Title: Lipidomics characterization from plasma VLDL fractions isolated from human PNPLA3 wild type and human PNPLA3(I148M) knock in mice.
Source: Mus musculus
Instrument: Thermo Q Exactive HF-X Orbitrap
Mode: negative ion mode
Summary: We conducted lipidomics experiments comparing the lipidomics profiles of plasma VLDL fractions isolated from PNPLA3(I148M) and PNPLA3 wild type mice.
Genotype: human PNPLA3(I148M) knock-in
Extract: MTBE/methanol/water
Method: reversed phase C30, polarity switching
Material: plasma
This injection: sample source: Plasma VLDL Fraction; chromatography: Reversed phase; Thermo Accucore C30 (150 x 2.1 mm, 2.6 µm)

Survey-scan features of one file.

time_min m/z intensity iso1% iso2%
18.32 534.9314 7.8e4 - -
18.32 612.5648 7.1e4 - -
18.32 538.5292 6.4e4 - -
18.32 656.8863 6.2e4 - -
18.33 250.1604 8.0e4 - -
18.33 667.6246 5.1e4 - -
18.35 553.5222 8.1e4 - -
18.35 525.4709 8.1e4 - -
18.35 428.1012 5.9e4 - -
18.36 249.2135 1.1e5 - -
18.36 579.5730 8.9e4 - -
18.36 484.9551 7.2e4 - -
18.38 315.0819 8.0e4 - -
18.38 244.1067 7.1e4 - -
18.39 496.4827 1.0e5 - -
18.40 482.4665 1.1e5 - -
18.40 482.9579 9.3e4 - -
18.40 455.4110 7.1e4 - -
18.43 525.4903 1.4e5 - -
18.43 690.9556 8.9e4 - -
18.43 500.9070 7.2e4 - -
18.43 524.5141 6.9e4 - -
18.45 756.9453 1.2e5 - -
18.45 207.9310 8.5e4 - -
18.45 344.0913 7.8e4 - -
18.45 586.8381 6.8e4 - -
18.46 1079.8592 1.9e5 55 -
18.46 329.1585 1.2e5 - -
18.48 991.9041 1.2e5 - -
18.48 248.8298 1.1e5 - -
18.48 250.9644 8.3e4 - -
18.48 1001.8441 7.8e4 79 -
18.48 428.1018 6.9e4 - -
18.48 262.1236 6.2e4 - -
18.48 208.0494 5.6e4 - -
18.49 540.5092 9.3e4 - -
18.49 731.6233 9.2e4 - -
18.49 439.8891 7.5e4 - -
18.49 1029.8703 7.4e4 - -
18.49 514.9216 5.2e4 - -
18.51 313.0466 1.0e5 - -
18.51 341.1585 7.2e4 - -
18.51 262.9896 6.8e4 - -
18.51 301.5251 5.9e4 - -
18.52 248.9325 1.1e5 - -
18.52 250.1606 9.8e4 - -
18.54 467.9484 9.2e4 72 -
18.55 396.8913 7.9e4 - -
18.57 249.2140 8.1e4 - -
18.57 208.0725 7.2e4 - -
18.58 285.9093 7.8e4 - -
18.58 472.9364 6.2e4 - -
18.58 213.0991 5.8e4 - -
18.60 250.9644 7.4e4 - -
18.60 342.0537 6.0e4 - -
18.61 232.9320 6.4e4 - -
18.61 204.9702 6.2e4 - -
18.61 356.9014 5.1e4 - -
18.62 640.8100 8.8e4 - -
18.62 484.9550 8.0e4 - -
18.62 421.9427 7.3e4 - -
18.62 593.5894 6.4e4 - -
18.62 772.9585 6.4e4 - -
18.64 656.8229 1.0e5 - -
18.64 231.0483 1.0e5 - -
18.64 550.8804 9.2e4 - -
18.64 345.9830 5.8e4 - -
18.65 455.4113 9.3e4 - -
18.65 758.9425 6.9e4 - -
18.67 248.9494 2.2e5 - -
18.67 317.9657 1.1e5 - -
18.67 241.0949 7.9e4 - -
18.67 597.5458 7.7e4 - -
18.68 288.9365 6.1e4 - -
18.68 535.9352 5.9e4 - -
18.70 624.8597 9.5e4 - -
18.70 235.9192 7.4e4 - -
18.70 582.9087 6.6e4 - -
18.70 375.1640 6.3e4 - -
18.71 709.6472 9.6e4 - -
18.71 264.9344 8.8e4 - -
18.71 607.6038 4.8e4 - -
18.73 399.9603 9.8e4 - -
18.73 550.9450 9.4e4 - -
18.73 538.5295 6.7e4 - -
18.73 286.1164 5.8e4 - -
18.74 273.1207 9.5e4 - -
18.74 356.9015 7.5e4 - -
18.74 719.5864 6.8e4 - -
18.74 207.9309 6.1e4 - -
18.76 472.9156 5.3e4 - -
18.77 482.4666 8.1e4 - -
18.77 239.9030 5.5e4 - -
18.80 640.5957 8.9e4 - -
18.80 593.5890 6.1e4 - -
18.81 249.0097 1.4e5 - -
18.81 262.9897 7.1e4 - -
18.83 259.9360 9.1e4 - -
18.83 793.6290 6.7e4 - -
18.83 500.9069 6.4e4 - -
18.83 229.1086 6.1e4 - -
18.84 553.5223 1.1e5 - -
18.84 287.0696 1.0e5 - -
18.84 247.0941 5.7e4 - -
18.86 414.1250 9.3e4 - -
18.86 736.5866 7.9e4 - -
18.89 250.9645 8.0e4 - -
18.89 292.0905 7.4e4 - -
18.89 484.9553 7.3e4 - -
18.89 550.9453 7.1e4 - -
18.90 652.8291 9.0e4 - -
18.90 737.5799 6.9e4 - -
18.92 249.1168 8.8e4 - -
18.92 244.1067 7.9e4 - -
18.92 204.9703 6.8e4 - -
18.92 534.9317 6.3e4 - -
18.92 375.1643 6.2e4 - -
18.92 713.6211 5.6e4 - -
18.93 536.8644 1.1e5 - -
18.93 262.1237 7.8e4 - -
18.95 202.9180 1.1e5 - -
18.95 553.5020 8.8e4 - -
18.95 372.1273 8.5e4 - -
18.95 315.0820 7.3e4 - -
18.95 467.9487 6.8e4 - -
18.95 235.9193 5.3e4 - -
18.96 386.1301 8.0e4 - -
18.96 852.9634 6.8e4 - -
18.96 203.0602 5.6e4 - -
18.98 758.9430 8.5e4 - -
18.98 247.9831 7.8e4 - -
18.98 239.9030 7.3e4 - -
18.98 500.9067 5.8e4 - -
18.99 314.1093 5.8e4 - -
19.01 656.8864 8.5e4 - -
19.01 566.5598 6.9e4 - -
19.01 542.4865 5.5e4 - -
19.01 458.8946 5.2e4 - -
19.03 253.0893 8.3e4 - -
19.03 772.9585 8.0e4 - -
19.03 247.0942 6.2e4 - -
19.03 582.9090 6.0e4 - -
19.05 200.9191 1.3e5 - -
19.05 247.7945 7.0e4 - -
19.06 920.9521 7.3e4 - -
19.08 482.4665 7.1e4 - -
19.09 232.9319 9.9e4 - -
19.09 690.9556 9.6e4 - -
19.09 374.9073 7.0e4 - -
19.09 457.3889 6.6e4 - -
19.09 550.9446 5.8e4 - -
19.11 482.9579 1.3e5 - -
19.11 227.0282 1.1e5 - -
19.11 342.0536 9.5e4 - -
19.11 285.9093 8.6e4 - -
19.11 550.8805 7.9e4 - -
19.11 593.5888 7.0e4 - -
19.11 367.9073 6.9e4 - -
19.11 228.9053 6.3e4 - -
19.12 651.6307 7.3e4 - -
19.14 245.9891 9.4e4 - -
19.14 317.9656 9.1e4 - -
19.14 229.1086 5.1e4 - -
19.15 249.2138 1.2e5 - -
19.15 597.5463 1.2e5 - -
19.15 439.8893 8.1e4 - -
19.15 314.1092 7.2e4 - -
19.17 442.8947 7.8e4 - -
19.17 719.5876 7.5e4 - -
19.17 238.0080 6.3e4 - -
19.17 213.0990 5.6e4 - -
19.18 358.0866 8.5e4 - -
19.20 273.1207 6.8e4 - -
19.21 207.9310 9.3e4 - -
19.21 266.9104 8.4e4 - -
19.21 610.8429 7.6e4 - -
19.22 208.0725 7.4e4 - -
19.22 372.1270 7.2e4 - -
19.22 536.8638 7.1e4 - -
19.22 500.9071 6.1e4 - -
19.24 292.0902 7.1e4 - -
19.24 384.0837 5.9e4 - -
19.25 250.9644 8.5e4 - -
19.25 525.4905 7.8e4 - -
19.25 428.9636 7.4e4 - -
19.25 737.5826 5.8e4 - -
19.27 285.9677 7.3e4 - -
19.28 484.9549 8.8e4 - -
19.28 315.0820 8.7e4 - -
19.28 228.9054 7.9e4 - -
19.28 208.0494 7.9e4 - -
19.28 367.9067 7.0e4 - -
19.30 540.5088 1.0e5 - -
19.30 225.8970 9.5e4 - -
19.31 543.0275 9.1e4 - -
19.31 238.0080 8.9e4 - -
19.31 249.1184 8.4e4 - -
19.33 224.9598 1.5e5 - -
19.33 385.9391 9.4e4 - -
19.33 743.5954 8.2e4 - -
19.33 570.5168 8.0e4 - -
19.33 640.8105 5.5e4 - -
19.33 471.1463 5.2e4 - -
19.34 568.8931 8.1e4 - -
19.34 542.4863 7.9e4 - -
19.34 244.1067 7.4e4 - -
19.34 241.0948 7.0e4 - -
19.36 238.9319 1.1e5 - -
19.36 246.9776 8.7e4 - -
19.36 457.1671 7.4e4 - -
19.36 696.6591 7.2e4 - -
19.37 348.8698 1.3e5 - -
19.37 554.8741 1.1e5 - -
19.37 235.9193 9.0e4 - -
19.37 553.5016 8.4e4 - -
19.39 510.4977 1.1e5 - -
19.39 596.5712 7.3e4 - -
19.39 552.9429 7.0e4 - -
19.39 346.9975 5.8e4 - -
19.40 709.6471 8.7e4 - -
19.40 247.0941 6.7e4 - -
19.40 550.9448 5.8e4 - -
19.41 731.6232 1.0e5 - -
19.43 216.1180 1.1e5 - -
19.43 920.9524 8.1e4 - -
19.43 247.7946 7.6e4 - -
19.44 249.2138 1.1e5 - -
19.44 586.8379 7.9e4 - -
19.44 668.6276 7.9e4 - -
19.44 607.6043 6.9e4 - -
19.46 442.8949 6.2e4 - -
19.47 262.1239 1.1e5 - -
19.47 208.0726 1.0e5 - -
19.47 362.9416 9.6e4 - -
19.47 428.1017 8.0e4 - -
19.47 552.5448 6.1e4 - -
19.49 384.0834 7.2e4 - -
19.50 414.1249 7.8e4 - -
19.50 484.9552 7.1e4 - -
19.52 231.0485 1.0e5 - -
19.52 317.9655 8.5e4 - -
19.53 553.5225 1.1e5 - -
19.53 840.9461 1.0e5 - -
19.53 616.8702 6.2e4 - -
19.53 248.9325 6.1e4 - -
19.53 535.9355 5.9e4 - -
19.55 374.9070 9.4e4 - -
19.55 472.9364 7.0e4 - -
19.55 343.1743 6.0e4 - -
19.56 247.7950 8.2e4 - -
19.56 467.9483 7.3e4 - -
19.58 586.8384 6.4e4 - -
19.58 496.4828 6.2e4 - -
19.59 719.5875 8.2e4 - -
19.59 656.8866 7.7e4 - -
19.59 365.1353 6.5e4 - -
19.61 278.1110 1.1e5 - -
19.61 656.8238 7.0e4 - -
19.62 225.8971 1.0e5 - -
19.62 737.5813 8.0e4 - -
19.62 244.1066 7.8e4 - -
19.62 361.1486 7.1e4 - -
19.62 262.9897 7.1e4 - -
19.62 525.4909 6.1e4 - -
19.62 285.9093 6.0e4 - -
19.62 346.9976 5.4e4 - -
19.63 208.0494 9.2e4 - -
19.63 625.5782 6.6e4 - -
19.63 367.9071 6.3e4 - -
19.66 654.8261 1.1e5 - -
19.66 514.4550 5.8e4 - -
19.68 266.9105 1.1e5 - -
19.68 552.5450 9.9e4 - -
19.68 301.5243 6.1e4 - -
19.70 248.7298 1.7e5 - -
19.70 793.6302 9.4e4 - -
19.70 344.0912 8.0e4 - -
19.70 253.0892 6.8e4 - -
19.71 701.5854 1.3e5 - -
19.71 249.0233 1.2e5 - -
19.71 798.6076 1.1e5 - -
19.71 538.9267 1.0e5 - -
19.71 536.8640 9.1e4 - -
19.71 743.5959 7.2e4 - -
19.71 510.8822 6.3e4 - -
19.71 207.9310 6.2e4 - -
19.72 371.9015 1.3e5 - -
19.74 300.9762 1.1e5 - -
19.74 553.5022 8.5e4 - -
19.74 247.7948 6.9e4 - -
19.74 208.0726 6.5e4 - -
19.75 568.5403 9.9e4 - -
19.75 457.3892 9.3e4 - -
19.75 294.1795 7.9e4 - -
19.75 250.1603 7.6e4 - -
19.75 635.6361 6.5e4 - -
19.77 399.9602 9.8e4 - -
19.77 248.8288 9.1e4 - -
19.77 247.0941 8.2e4 - -
19.77 472.9362 6.1e4 - -
19.78 204.9402 6.5e4 - -
19.80 550.9449 8.5e4 - -
19.80 457.1673 7.5e4 - -
19.80 427.1567 7.5e4 - -
19.80 758.9432 6.8e4 - -
19.80 228.9807 6.2e4 - -
19.80 269.1403 5.6e4 - -
19.81 372.1270 8.6e4 - -
19.81 307.1094 8.3e4 - -
19.81 442.8948 6.8e4 - -
19.83 331.1130 7.3e4 - -
19.83 439.8893 6.6e4 - -
19.83 229.1081 5.0e4 - -
19.84 484.9551 8.8e4 - -
19.84 514.9215 8.6e4 - -
19.84 337.9066 8.1e4 - -
19.84 625.5777 7.4e4 - -
19.84 346.9972 5.4e4 - -
19.84 582.8824 5.3e4 - -
19.86 250.9644 9.2e4 - -
19.86 581.5325 8.7e4 - -
19.86 262.9898 8.1e4 - -
19.87 315.0821 8.9e4 - -
19.87 510.4978 7.3e4 - -
19.89 249.0092 1.6e5 - -
19.89 756.9460 1.1e5 - -
19.90 1029.8748 7.6e4 - -
19.90 624.8596 6.6e4 - -
19.90 500.9067 5.1e4 - -
19.92 300.0817 1.1e5 - -
19.92 455.4116 8.4e4 - -
19.92 244.1068 7.5e4 - -
19.93 793.6304 6.8e4 - -
19.95 264.9345 9.7e4 - -
19.95 239.0672 6.5e4 - -
19.95 472.9364 5.5e4 - -
19.96 656.8235 8.2e4 - -
19.96 257.1255 6.9e4 - -
19.98 358.0864 9.1e4 - -
19.98 399.1500 6.5e4 - -
19.98 624.6030 5.5e4 - -
19.99 273.1207 1.0e5 - -
19.99 250.9645 9.6e4 - -
19.99 566.5610 7.5e4 - -
19.99 497.4591 6.1e4 - -
19.99 653.6094 5.9e4 - -
19.99 529.4719 5.2e4 - -
20.00 524.5136 1.2e5 - -
20.00 249.1169 1.1e5 - -
20.00 585.5361 8.4e4 - -
20.00 457.3892 8.1e4 - -
20.00 580.5767 5.8e4 - -
20.02 315.1035 7.8e4 - -
20.02 246.1212 6.1e4 - -
20.03 442.8949 1.2e5 - -
20.03 736.5865 1.0e5 - -
20.03 656.8860 8.6e4 - -
20.05 348.8700 1.2e5 - -
20.06 300.9763 8.8e4 - -
20.06 538.9267 8.5e4 - -
20.06 654.8257 7.9e4 - -
20.06 371.1690 6.7e4 - -
20.06 212.9879 6.6e4 - -
20.06 852.9657 5.7e4 - -
20.08 257.1256 7.9e4 - -
20.09 536.9296 1.1e5 - -
20.11 228.9054 1.4e5 - -
20.11 296.9821 1.0e5 - -
20.11 231.0486 8.5e4 - -
20.11 258.1214 8.4e4 - -
20.11 248.8263 8.1e4 - -
20.11 635.6355 6.9e4 - -
20.11 361.1484 5.5e4 - -
20.12 538.5295 1.1e5 - -
20.12 266.9103 1.1e5 - -
20.12 247.7946 8.7e4 - -
20.12 213.0992 7.2e4 - -
20.12 514.4552 6.7e4 - -
20.12 570.5173 6.5e4 - -
20.14 262.1238 9.5e4 - -
20.14 679.6627 7.0e4 - -
20.15 581.5540 1.3e5 - -
20.15 385.1345 8.0e4 - -
20.17 249.2140 1.0e5 - -
20.17 514.8940 8.7e4 - -
20.17 737.5825 6.6e4 - -
20.17 485.1618 6.3e4 - -
20.17 343.1739 5.9e4 - -
20.17 400.1086 5.5e4 - -
20.18 249.0234 1.1e5 - -
20.18 375.1642 1.0e5 - -
20.18 276.1039 8.2e4 - -
20.18 466.9451 6.7e4 - -
20.19 793.6304 9.8e4 - -
20.19 385.9394 8.6e4 - -
20.19 203.0206 7.9e4 - -
20.19 204.9401 7.4e4 - -
20.19 429.1361 7.3e4 - -
20.21 344.0909 8.1e4 - -
20.22 719.5878 6.6e4 - -
